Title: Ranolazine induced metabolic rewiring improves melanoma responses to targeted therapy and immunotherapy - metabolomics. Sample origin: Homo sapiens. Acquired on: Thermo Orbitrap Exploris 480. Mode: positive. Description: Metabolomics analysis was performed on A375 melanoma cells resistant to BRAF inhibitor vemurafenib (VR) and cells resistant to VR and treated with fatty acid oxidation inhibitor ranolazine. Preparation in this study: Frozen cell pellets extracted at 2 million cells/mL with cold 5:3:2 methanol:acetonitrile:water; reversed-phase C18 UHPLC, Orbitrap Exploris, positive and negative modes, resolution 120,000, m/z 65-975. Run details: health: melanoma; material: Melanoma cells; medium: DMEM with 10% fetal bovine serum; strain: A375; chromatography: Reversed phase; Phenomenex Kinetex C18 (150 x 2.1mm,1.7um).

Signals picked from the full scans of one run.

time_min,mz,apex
0.02,86.006,1.5e5
0.02,210.468,1.0e5
0.02,122.964,8.0e4
0.03,99.012,9.8e5
0.03,90.007,8.2e5
0.03,105.520,7.5e5
0.03,111.968,6.4e5
0.03,328.915,5.9e5
0.03,305.899,5.1e5
0.03,181.988,4.3e5
0.03,290.887,4.0e5
0.03,90.005,3.9e5
0.03,142.959,3.8e5
0.03,285.893,3.2e5
0.03,119.029,2.7e5
0.03,286.892,2.7e5
0.03,110.520,2.6e5
0.03,246.862,2.2e5
0.03,98.016,1.5e5
0.03,160.964,1.4e5
0.03,503.158,1.3e5
0.03,140.981,9.6e4
0.03,158.972,9.4e4
0.03,137.483,8.0e4
0.03,326.920,7.7e4
0.03,160.970,7.5e4
0.03,67.996,7.4e4
0.03,92.006,7.3e4
0.03,318.792,7.2e4
0.03,118.029,6.9e4
0.03,252.937,6.9e4
0.03,140.951,6.8e4
0.03,270.887,6.7e4
0.03,142.956,5.8e4
0.03,249.939,5.2e4
0.03,169.006,4.7e4
0.03,126.972,6.2e5
0.03,107.020,2.7e5
0.03,105.016,2.7e5
0.03,197.001,1.6e5
0.03,173.985,1.3e5
0.03,177.980,1.2e5
0.03,72.937,1.1e5
0.03,96.011,9.4e4
0.03,102.536,7.1e4
0.03,158.081,6.7e4
0.03,109.522,3.5e5
0.03,129.979,1.1e5
0.03,119.536,7.2e4
0.03,87.505,6.5e4
0.03,153.993,6.3e4
0.03,333.931,5.9e4
0.03,94.012,5.4e4
0.03,152.107,5.1e4
0.04,125.536,1.6e5
0.04,178.991,1.3e5
0.04,183.982,9.0e4
0.04,125.964,8.7e4
0.04,138.995,8.2e4
0.04,85.007,5.5e4
0.04,279.232,5.2e4
0.04,239.149,5.2e4
0.04,336.803,7.0e4
0.04,130.123,6.0e4
0.04,154.086,5.9e4
0.04,156.110,5.1e4
0.04,201.973,4.6e4
0.05,99.011,3.8e5
0.05,200.972,3.5e5
0.05,92.522,6.4e4
0.05,117.055,6.3e4
0.05,123.964,5.0e4
0.05,155.967,4.7e4
0.05,181.996,9.9e4
0.05,154.979,5.7e4
0.05,174.957,4.9e4
0.06,149.988,2.5e5
0.06,119.029,1.3e5
0.06,157.086,8.8e4
0.06,170.488,8.0e4
0.06,196.994,7.3e4
0.06,403.248,5.6e4
0.06,223.988,5.3e5
0.06,93.034,9.5e4
0.06,127.972,8.5e4
0.06,142.086,6.1e4
0.06,119.014,5.1e4
0.07,195.993,4.6e5
0.07,154.967,3.6e5
0.07,199.975,9.5e4
0.07,96.011,8.9e4
0.07,173.030,7.8e4
0.07,74.531,5.7e4
0.07,165.091,5.4e4
0.07,112.019,7.8e5
0.07,235.960,5.8e4
0.07,152.477,4.7e4
0.08,87.505,6.7e4
0.08,171.102,6.1e4
0.08,172.097,6.0e4
0.08,184.485,5.6e4
0.08,243.159,4.7e4
0.08,181.996,7.7e4
0.08,114.022,5.7e4
0.08,141.955,5.3e4
0.08,182.962,1.3e5
0.08,133.927,6.8e4
0.08,119.536,5.6e4
0.08,84.960,4.6e4
0.09,112.520,7.1e4
0.09,158.081,5.6e4
0.09,295.871,4.5e4
0.09,225.185,5.7e4
0.09,169.977,5.4e4
0.10,256.235,6.5e4
0.10,341.305,5.1e4
0.10,417.212,5.1e4
0.10,221.154,5.6e4
0.10,170.081,5.2e4
0.10,115.050,5.0e4
0.10,114.091,4.9e4
0.11,69.994,5.1e4
0.11,173.081,5.0e4
0.11,129.055,6.7e4
0.11,403.249,5.7e4
0.12,152.107,4.6e4
0.13,187.126,8.0e4
0.13,403.215,5.6e4
0.13,127.112,5.0e4
0.13,156.110,4.8e4
0.13,126.055,6.1e4
0.13,174.957,4.4e4
0.14,267.195,4.7e4
0.15,123.040,5.3e4
0.15,268.264,5.2e4
0.15,83.039,4.4e4
0.16,171.101,6.0e4
0.16,241.180,5.1e4
0.16,213.149,4.9e4
0.16,204.087,4.8e4
0.17,125.536,5.7e4
0.17,185.117,4.6e4
0.17,85.076,5.9e4
0.17,113.029,9.5e4
0.17,171.101,6.1e4
0.17,101.012,5.1e4
0.17,155.993,5.1e4
0.18,96.011,4.5e4
0.19,156.066,4.6e4
0.21,303.884,6.4e4
0.21,113.029,6.0e4
0.21,163.133,5.0e4
0.21,159.065,4.6e4
0.21,229.236,6.9e4
0.21,84.028,5.2e4
0.22,169.134,5.7e4
0.22,74.531,5.0e4
0.22,250.612,5.1e4
0.23,155.082,6.9e4
0.23,119.029,6.8e4
0.23,159.962,5.1e4
0.23,137.096,4.8e4
0.23,113.029,6.1e4
0.23,171.102,5.8e4
0.23,86.060,5.6e4
0.24,149.956,7.7e4
0.24,99.034,4.5e4
0.25,90.507,6.2e5
0.26,88.023,6.2e4
0.26,279.232,5.8e4
0.26,97.534,5.5e4
0.26,98.984,7.0e4
0.26,120.526,5.3e4
0.26,217.191,5.1e4
0.27,90.507,6.2e5
0.27,279.159,5.0e4
0.28,171.101,6.1e4
0.28,186.131,5.6e4
0.28,74.531,5.1e4
0.29,92.522,6.3e4
0.29,165.091,4.9e4
0.29,149.023,4.8e4
0.29,251.201,4.4e4
0.30,90.507,6.2e5
0.30,113.029,6.3e4
0.30,74.032,4.8e4
0.30,224.063,7.5e4
0.30,189.980,6.3e4
0.31,403.250,6.5e4
0.31,181.122,5.0e4
0.31,187.096,4.7e4
0.32,269.284,5.5e4
0.33,102.553,5.5e4
0.33,283.227,4.7e4
0.34,110.522,2.1e5
0.34,168.102,5.8e4
0.34,204.967,4.7e4
0.34,227.164,4.6e4
0.34,225.060,4.5e4
0.35,98.514,6.8e4
